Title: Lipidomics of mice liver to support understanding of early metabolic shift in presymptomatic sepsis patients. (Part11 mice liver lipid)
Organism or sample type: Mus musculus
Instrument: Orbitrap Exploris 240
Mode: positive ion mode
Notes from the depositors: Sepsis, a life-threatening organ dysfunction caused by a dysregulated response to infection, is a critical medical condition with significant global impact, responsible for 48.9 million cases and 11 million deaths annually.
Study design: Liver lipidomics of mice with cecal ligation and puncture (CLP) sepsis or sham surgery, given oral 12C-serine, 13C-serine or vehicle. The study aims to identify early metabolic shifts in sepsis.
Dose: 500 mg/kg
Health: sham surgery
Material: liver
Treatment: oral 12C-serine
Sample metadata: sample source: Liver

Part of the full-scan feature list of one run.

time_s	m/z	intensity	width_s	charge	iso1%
248	519.139	3.0e6	4	1	49
260	762.180	3.8e6	7	1	70
266	552.197	4.3e6	5	1	51
269	822.482	2.7e6	5	1	53
269	829.584	2.3e6	4	1	57
270	801.552	2.9e6	5	1	55
273	612.163	1.2e7	5	1	59
282	552.197	2.2e6	5	1	51
284	828.553	2.7e6	10	1	49
285	776.232	3.4e8	5	1	73
285	804.264	2.5e7	5	1	72
285	202.078	8.2e6	5	1	14
285	832.294	7.1e6	5	1	69
285	818.280	4.6e6	5	1	62
285	799.160	3.1e6	5	1	45
285	741.195	4.5e6	5	1	72
285	797.161	4.3e6	5	-	-
285	798.162	3.5e6	5	-	-
287	670.467	5.4e6	5	1	45
287	726.530	4.8e6	5	1	55
295	762.180	7.5e6	5	1	70
300	568.457	3.0e6	5	1	35
303	804.554	7.3e6	7	1	50
309	778.538	3.5e6	7	1	49
315	780.554	2.4e7	7	1	50
317	762.180	5.1e6	5	1	68
317	790.211	2.5e6	5	1	73
320	808.512	2.3e6	6	1	47
320	804.553	3.6e7	7	1	50
321	854.569	1.8e7	6	1	55
324	670.242	2.4e7	5	1	61
331	876.560	4.1e6	5	1	49
331	754.538	3.7e6	7	1	46
340	830.569	8.9e7	7	1	53
341	852.553	4.7e6	7	1	57
341	902.575	4.6e6	7	1	53
341	202.078	2.7e6	9	1	11
342	762.507	1.2e7	6	1	44
342	784.516	2.7e6	6	1	46
343	780.554	5.6e7	7	1	50
343	802.535	2.7e6	5	1	50
343	730.538	1.9e7	7	1	45
344	686.182	9.0e6	6	1	66
345	804.553	6.6e6	8	1	52
351	626.216	6.3e6	6	1	61
355	792.553	5.2e6	7	1	51
357	756.554	1.4e8	10	1	46
357	778.536	6.4e6	12	1	48
363	806.569	2.1e8	7	1	49
363	780.554	5.8e7	7	1	49
363	828.551	1.1e7	6	1	48
363	788.522	1.0e7	7	1	52
363	802.536	3.7e6	5	1	47
363	856.585	3.7e6	8	1	65
363	844.525	3.3e6	6	1	47
365	818.569	4.0e6	8	1	58
367	878.282	2.1e7	7	1	87
367	738.507	1.1e7	7	1	48
368	202.078	7.1e6	9	1	11
368	203.086	2.1e6	6	-	-
368	850.251	2.1e8	7	1	80
369	892.299	3.9e6	7	1	78
369	832.584	3.1e6	8	1	59
369	871.180	1.8e6	7	1	83
370	906.313	6.1e6	7	1	89
370	762.506	2.1e6	6	1	46
376	730.245	3.7e6	7	1	71
377	702.214	6.6e6	6	1	60
379	782.569	2.5e8	7	1	48
379	804.551	1.4e7	6	1	51
379	698.499	4.0e6	6	1	48
379	820.525	3.1e6	6	1	54
379	768.554	7.0e6	7	1	48
379	754.562	2.9e6	6	1	46
383	714.507	4.5e6	7	1	47
391	730.245	1.9e7	6	1	68
391	744.260	4.3e6	7	1	69
391	723.143	4.0e6	6	1	66
392	707.169	4.8e6	6	1	67
393	702.214	2.4e7	6	1	64
393	595.137	4.1e6	6	1	58
393	667.176	2.0e6	7	1	68
394	832.585	9.3e6	12	1	53
394	738.507	7.5e6	10	1	48
394	778.535	2.6e6	8	1	44
396	756.554	9.7e7	7	1	47
396	794.569	1.0e7	8	1	54
396	776.522	3.8e6	7	1	50
396	790.537	2.7e6	6	1	46
397	744.554	4.9e7	7	1	47
397	780.553	2.2e6	8	1	38
398	369.352	4.6e6	10	1	32
398	752.522	1.9e6	7	1	49
399	764.522	1.7e7	10	1	48
400	714.507	2.1e6	15	-	-
401	703.575	6.4e7	7	1	43
402	725.557	2.3e6	5	1	49
403	828.551	4.2e7	11	1	55
403	844.525	1.1e7	12	-	-
404	817.558	3.5e6	9	1	57
404	1221.342	4.3e6	8	2	89
404	1228.322	3.3e6	5	2	145
404	846.530	2.4e6	12	1	61
404	1255.332	2.3e6	10	-	-
405	202.078	2.4e7	8	1	10
405	203.086	4.8e6	8	-	-
406	806.569	2.5e9	8	1	51
406	740.522	1.6e7	7	1	50
406	825.543	5.6e6	8	2	83
406	201.645	3.8e6	7	-	-
406	1262.821	2.0e6	8	-	-
407	1220.339	3.4e6	8	2	175
407	422.762	3.3e6	4	-	-
407	1222.342	2.1e6	8	-	-
408	830.558	6.9e6	12	1	26
408	818.059	3.1e6	10	-	-
408	1254.328	2.8e6	8	2	100
409	845.528	6.0e6	12	-	-
409	1255.834	2.1e6	3	-	-
410	770.570	1.3e7	10	1	47
410	829.053	2.6e6	10	-	-
410	890.523	2.6e6	12	-	-
410	706.539	6.1e6	8	1	55
411	896.539	2.0e6	9	-	-
417	738.647	4.6e6	8	1	48
419	832.585	2.4e8	8	1	53
419	854.567	1.4e7	8	1	55
419	870.541	3.8e6	8	1	51
421	836.544	7.5e6	8	1	53
429	744.260	2.2e7	7	1	66
431	754.536	4.6e6	5	1	47
431	732.554	8.2e7	10	1	44
431	536.165	2.9e6	8	-	-
431	792.553	2.8e6	7	-	-
433	805.555	1.5e7	15	-	-
433	820.524	7.5e6	15	-	-
433	793.562	3.0e6	9	-	-
434	909.545	2.2e6	6	1	49
434	782.645	1.5e7	9	1	45
434	801.544	2.3e6	10	2	136
434	802.474	1.9e6	11	-	-
435	904.591	5.5e7	8	1	55
435	202.078	2.7e7	9	-	-
435	794.059	2.3e6	10	2	75
436	887.563	1.2e7	8	1	66
436	627.536	1.1e7	8	1	49
436	858.598	7.7e6	8	1	59
436	203.086	5.4e6	9	-	-
436	932.621	2.0e6	5	-	-
436	782.569	2.8e9	8	1	48
437	764.522	4.9e8	8	1	48
437	930.608	3.5e6	4	-	-
437	837.610	2.7e6	8	-	-
437	623.502	2.6e6	6	-	-
438	786.504	6.1e6	12	1	50
438	1184.841	2.0e6	8	2	119
438	787.586	1.9e6	9	-	-
439	768.537	2.9e6	6	-	-
439	203.081	2.8e6	10	-	-
439	704.524	1.9e6	14	-	-
440	792.519	2.5e6	7	2	96
440	821.530	4.2e6	14	1	39
441	804.551	2.8e7	14	-	-
447	830.567	2.1e7	7	1	53
447	846.541	5.4e6	7	1	53
448	760.201	3.8e6	8	-	-
448	761.202	3.0e6	7	-	-
448	762.199	2.5e6	5	-	-
448	809.688	1.8e6	5	-	-
449	705.591	2.3e6	9	-	-
449	808.585	5.2e8	10	1	51
449	820.584	1.1e7	9	1	49
449	852.231	3.9e6	6	1	76
450	766.562	2.6e6	7	1	40
451	790.538	1.4e8	8	1	50
451	812.544	1.4e7	8	1	54
451	880.591	2.5e6	6	1	55
453	203.086	6.1e6	8	-	-
454	758.569	3.6e9	10	1	46
454	227.450	1.9e6	9	-	-
455	202.078	2.8e7	9	1	14
455	778.547	4.0e6	11	-	-
455	1159.336	3.4e6	7	-	-
455	761.532	2.0e6	5	-	-
457	769.557	7.3e6	9	2	76
457	842.522	4.2e6	11	-	-
457	811.539	1.9e6	5	2	89
457	1148.336	6.4e6	7	2	113
457	777.541	6.3e6	8	2	85
457	1156.322	4.5e6	7	2	113
457	776.232	3.3e6	9	-	-
457	1159.830	3.3e6	10	1	47
457	741.194	2.2e6	7	1	71
457	778.233	1.9e6	7	-	-
458	398.762	2.3e6	7	-	-
459	796.524	1.0e7	14	1	49
459	770.565	2.2e6	11	-	-
459	780.551	4.6e7	14	1	45
459	1160.338	2.5e6	5	1	59
459	777.235	2.3e6	7	-	-
